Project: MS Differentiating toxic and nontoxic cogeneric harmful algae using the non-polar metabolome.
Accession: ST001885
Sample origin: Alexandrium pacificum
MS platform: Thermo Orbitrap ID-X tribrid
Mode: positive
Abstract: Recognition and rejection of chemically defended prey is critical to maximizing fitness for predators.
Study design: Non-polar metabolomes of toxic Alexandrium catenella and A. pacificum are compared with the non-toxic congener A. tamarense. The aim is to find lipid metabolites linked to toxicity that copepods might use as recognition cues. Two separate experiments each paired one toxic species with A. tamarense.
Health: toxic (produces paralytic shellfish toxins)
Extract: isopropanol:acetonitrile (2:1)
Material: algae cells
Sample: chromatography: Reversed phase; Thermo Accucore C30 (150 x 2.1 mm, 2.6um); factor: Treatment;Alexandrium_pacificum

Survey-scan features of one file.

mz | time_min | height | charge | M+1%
745.501 | 3.91 | 5.8e5 | - | -
1343.940 | 3.92 | 2.6e6 | 1 | 81
622.504 | 3.92 | 1.6e6 | - | -
627.460 | 3.92 | 1.1e6 | - | -
573.488 | 3.92 | 1.0e6 | - | -
385.274 | 3.92 | 9.0e5 | - | -
666.509 | 3.92 | 5.3e5 | - | -
768.562 | 3.93 | 1.9e6 | - | -
349.237 | 3.93 | 1.0e6 | - | -
699.439 | 3.93 | 9.8e5 | - | -
726.588 | 3.93 | 9.5e5 | 1 | 46
852.677 | 3.93 | 6.1e5 | 1 | 62
748.587 | 3.93 | 5.4e5 | - | -
705.520 | 3.93 | 1.3e6 | 1 | 45
695.465 | 3.93 | 5.5e5 | 1 | 39
588.499 | 3.94 | 1.9e6 | 1 | 51
635.503 | 3.94 | 8.5e5 | - | -
858.645 | 3.94 | 7.3e5 | - | -
644.546 | 3.94 | 7.2e5 | 1 | 55
650.536 | 3.94 | 6.4e5 | 1 | 48
765.540 | 3.95 | 1.3e6 | 1 | 56
728.604 | 3.95 | 9.4e5 | 1 | 53
624.499 | 3.95 | 6.2e5 | 1 | 38
816.635 | 3.95 | 5.9e5 | 1 | 60
982.646 | 3.96 | 2.5e6 | 1 | 60
383.331 | 3.96 | 7.1e5 | 1 | 26
471.404 | 3.97 | 2.9e6 | 1 | 30
488.431 | 3.97 | 2.6e6 | 1 | 33
644.492 | 3.97 | 2.1e6 | 1 | 39
839.528 | 3.97 | 1.7e6 | 1 | 48
558.509 | 3.97 | 1.0e6 | 1 | 37
493.386 | 3.97 | 9.3e5 | 1 | 32
661.518 | 3.97 | 5.6e5 | 1 | 50
878.693 | 3.97 | 5.2e5 | 1 | 42
516.462 | 3.98 | 3.6e6 | 1 | 31
795.581 | 3.98 | 6.1e5 | - | -
752.567 | 3.99 | 3.9e6 | 1 | 49
798.646 | 3.99 | 6.2e5 | 1 | 54
774.549 | 3.99 | 5.5e5 | 1 | 49
470.504 | 4.00 | 3.0e6 | 1 | 33
895.844 | 4.00 | 1.2e6 | 1 | 62
936.991 | 4.00 | 9.6e5 | 1 | 75
483.500 | 4.00 | 6.9e5 | 1 | 26
682.541 | 4.01 | 1.9e6 | 1 | 45
469.484 | 4.01 | 1.8e6 | 1 | 29
794.578 | 4.01 | 1.6e6 | - | -
498.536 | 4.01 | 1.3e6 | 1 | 50
882.615 | 4.01 | 1.1e6 | 1 | 44
522.597 | 4.01 | 9.7e5 | 1 | 32
653.475 | 4.01 | 8.4e5 | 1 | 51
1083.904 | 4.01 | 7.1e5 | 1 | 62
634.510 | 4.01 | 6.9e5 | 1 | 34
871.868 | 4.01 | 6.1e5 | 1 | 64
676.551 | 4.01 | 5.3e5 | - | -
714.507 | 4.01 | 5.2e5 | 1 | 54
659.465 | 4.02 | 3.7e6 | 1 | 41
447.428 | 4.02 | 2.0e6 | 1 | 26
1007.873 | 4.02 | 1.3e6 | 1 | 63
1061.922 | 4.02 | 9.7e5 | 1 | 85
860.588 | 4.02 | 7.5e5 | 1 | 62
1192.754 | 4.02 | 6.3e5 | 1 | 95
1219.909 | 4.02 | 5.7e5 | 1 | 86
690.531 | 4.02 | 5.3e5 | 1 | 54
633.449 | 4.03 | 2.8e6 | 1 | 46
985.891 | 4.03 | 1.3e6 | 1 | 62
822.586 | 4.03 | 1.3e6 | 1 | 47
649.519 | 4.03 | 8.2e5 | 1 | 35
1035.906 | 4.03 | 7.4e5 | 1 | 66
637.483 | 4.03 | 6.9e5 | 1 | 62
633.507 | 4.04 | 2.5e6 | 1 | 37
656.582 | 4.04 | 2.1e6 | 1 | 40
575.504 | 4.04 | 1.8e6 | 1 | 36
561.451 | 4.04 | 1.8e6 | 1 | 52
815.724 | 4.04 | 1.7e6 | 1 | 56
632.493 | 4.04 | 1.4e6 | 1 | 47
744.562 | 4.04 | 1.2e6 | 1 | 54
1143.877 | 4.04 | 1.0e6 | 1 | 69
656.525 | 4.04 | 9.9e5 | 1 | 64
611.467 | 4.04 | 7.3e5 | 1 | 42
842.651 | 4.04 | 7.0e5 | 1 | 80
593.514 | 4.04 | 6.4e5 | - | -
285.242 | 4.04 | 5.9e5 | - | -
604.515 | 4.04 | 5.8e5 | - | -
1035.964 | 4.04 | 5.7e5 | 1 | 79
1193.893 | 4.04 | 5.4e5 | 1 | 68
823.604 | 4.04 | 4.4e6 | 1 | 57
808.651 | 4.04 | 8.9e5 | 1 | 47
650.515 | 4.04 | 5.3e5 | - | -
908.631 | 4.05 | 4.4e6 | 1 | 44
675.534 | 4.05 | 2.6e6 | 1 | 39
658.508 | 4.05 | 2.3e6 | 1 | 43
631.491 | 4.05 | 1.7e6 | - | -
660.520 | 4.05 | 1.2e6 | 1 | 40
606.509 | 4.05 | 8.4e5 | 1 | 43
590.478 | 4.05 | 7.7e5 | 1 | 36
913.586 | 4.05 | 5.5e5 | 1 | 81
640.494 | 4.06 | 1.1e6 | 1 | 40
760.557 | 4.06 | 1.0e6 | 1 | 50
852.635 | 4.07 | 7.9e5 | 1 | 65
1194.818 | 4.08 | 1.1e6 | 1 | 69
1607.077 | 4.08 | 7.8e5 | 1 | 106
591.498 | 4.09 | 1.2e6 | 1 | 56
752.604 | 4.09 | 1.1e6 | 1 | 46
532.436 | 4.09 | 5.9e5 | - | -
609.509 | 4.10 | 3.5e6 | 1 | 45
817.511 | 4.10 | 2.3e6 | 1 | 43
604.494 | 4.10 | 2.2e6 | 1 | 40
1641.130 | 4.10 | 1.2e6 | 1 | 90
1624.104 | 4.10 | 6.8e5 | 1 | 72
710.629 | 4.11 | 7.7e5 | - | -
674.536 | 4.12 | 2.4e6 | 1 | 32
696.614 | 4.12 | 1.6e6 | 1 | 46
359.258 | 4.12 | 1.4e6 | 1 | 27
648.520 | 4.12 | 1.2e6 | 1 | 45
669.488 | 4.12 | 1.1e6 | 1 | 42
451.462 | 4.12 | 1.1e6 | 1 | 43
925.696 | 4.12 | 5.4e5 | 1 | 50
687.499 | 4.13 | 3.2e6 | 1 | 60
1499.046 | 4.13 | 2.0e6 | 1 | 87
385.274 | 4.13 | 1.1e6 | 1 | 20
564.462 | 4.13 | 5.6e5 | 1 | 45
375.253 | 4.13 | 5.4e5 | 1 | 34
676.551 | 4.13 | 5.1e5 | - | -
731.536 | 4.14 | 1.8e6 | 1 | 58
600.520 | 4.14 | 6.6e5 | - | -
570.488 | 4.14 | 5.3e5 | 1 | 55
711.633 | 4.14 | 5.2e5 | - | -
391.284 | 4.15 | 2.9e6 | 1 | 27
752.544 | 4.15 | 1.5e6 | 1 | 50
1395.971 | 4.15 | 1.4e6 | 1 | 114
173.448 | 4.15 | 6.6e5 | - | -
794.578 | 4.16 | 2.6e6 | - | -
652.551 | 4.16 | 1.3e6 | 1 | 37
588.499 | 4.16 | 1.2e6 | 1 | 42
780.562 | 4.16 | 1.1e6 | - | -
613.483 | 4.16 | 1.1e6 | 1 | 42
725.454 | 4.16 | 9.9e5 | 1 | 50
781.566 | 4.16 | 9.3e5 | - | -
367.336 | 4.16 | 6.7e5 | - | -
692.525 | 4.16 | 6.4e5 | 1 | 61
716.525 | 4.16 | 6.2e5 | 1 | 53
658.541 | 4.16 | 1.5e6 | 1 | 46
371.316 | 4.16 | 1.2e6 | 1 | 26
1482.065 | 4.16 | 6.1e5 | 1 | 105
1321.955 | 4.16 | 6.0e5 | 1 | 72
673.523 | 4.16 | 5.2e5 | - | -
778.547 | 4.17 | 1.0e6 | 1 | 42
778.560 | 4.17 | 5.5e5 | - | -
700.551 | 4.18 | 7.9e5 | - | -
672.520 | 4.18 | 6.1e5 | - | -
677.475 | 4.18 | 6.1e5 | 1 | 40
930.645 | 4.19 | 2.9e6 | 1 | 60
958.677 | 4.19 | 1.6e6 | 1 | 64
800.529 | 4.19 | 9.4e5 | - | -
764.625 | 4.19 | 8.3e5 | 1 | 48
1000.724 | 4.20 | 2.5e6 | 1 | 62
602.478 | 4.20 | 1.7e6 | 1 | 60
1014.739 | 4.20 | 1.5e6 | 1 | 66
512.551 | 4.20 | 1.4e6 | 1 | 34
935.601 | 4.20 | 5.6e5 | 1 | 63
425.447 | 4.21 | 3.4e6 | 1 | 28
628.494 | 4.21 | 2.8e6 | 1 | 47
764.544 | 4.21 | 9.2e5 | 1 | 72
526.567 | 4.21 | 7.8e5 | 1 | 47
780.596 | 4.21 | 6.6e5 | 1 | 54
826.619 | 4.21 | 6.4e5 | 1 | 47
633.449 | 4.21 | 5.7e5 | 1 | 45
766.583 | 4.22 | 1.1e6 | 1 | 39
635.465 | 4.24 | 2.2e6 | 1 | 41
576.499 | 4.24 | 1.4e6 | 1 | 41
679.492 | 4.24 | 6.7e5 | - | -
636.520 | 4.25 | 1.1e6 | 1 | 45
1298.959 | 4.25 | 8.8e5 | - | -
1297.956 | 4.25 | 6.7e5 | - | -
569.457 | 4.27 | 5.7e5 | 1 | 52
775.533 | 4.27 | 3.8e6 | 1 | 55
335.258 | 4.27 | 3.5e6 | 1 | 24
609.449 | 4.27 | 3.1e6 | 1 | 39
714.588 | 4.27 | 2.3e6 | 1 | 32
645.488 | 4.27 | 2.3e6 | 1 | 55
1271.940 | 4.27 | 2.0e6 | 1 | 64
802.619 | 4.27 | 1.8e6 | 1 | 46
587.467 | 4.27 | 1.6e6 | - | -
285.242 | 4.27 | 6.8e5 | - | -
798.609 | 4.27 | 6.0e5 | 1 | 55
338.342 | 4.27 | 5.1e5 | - | -
707.536 | 4.28 | 3.0e6 | 1 | 55
701.454 | 4.28 | 2.0e6 | 1 | 45
784.630 | 4.28 | 1.9e6 | 1 | 52
625.552 | 4.28 | 1.3e6 | 1 | 36
753.468 | 4.28 | 7.6e5 | - | -
638.608 | 4.28 | 6.2e5 | 1 | 48
311.237 | 4.28 | 5.3e5 | - | -
651.567 | 4.29 | 2.2e6 | - | -
690.507 | 4.29 | 2.1e6 | 1 | 54
632.525 | 4.29 | 1.2e6 | - | -
750.603 | 4.29 | 8.1e5 | - | -
173.448 | 4.29 | 7.9e5 | - | -
722.572 | 4.29 | 5.9e5 | 1 | 41
810.573 | 4.30 | 1.4e6 | 1 | 71
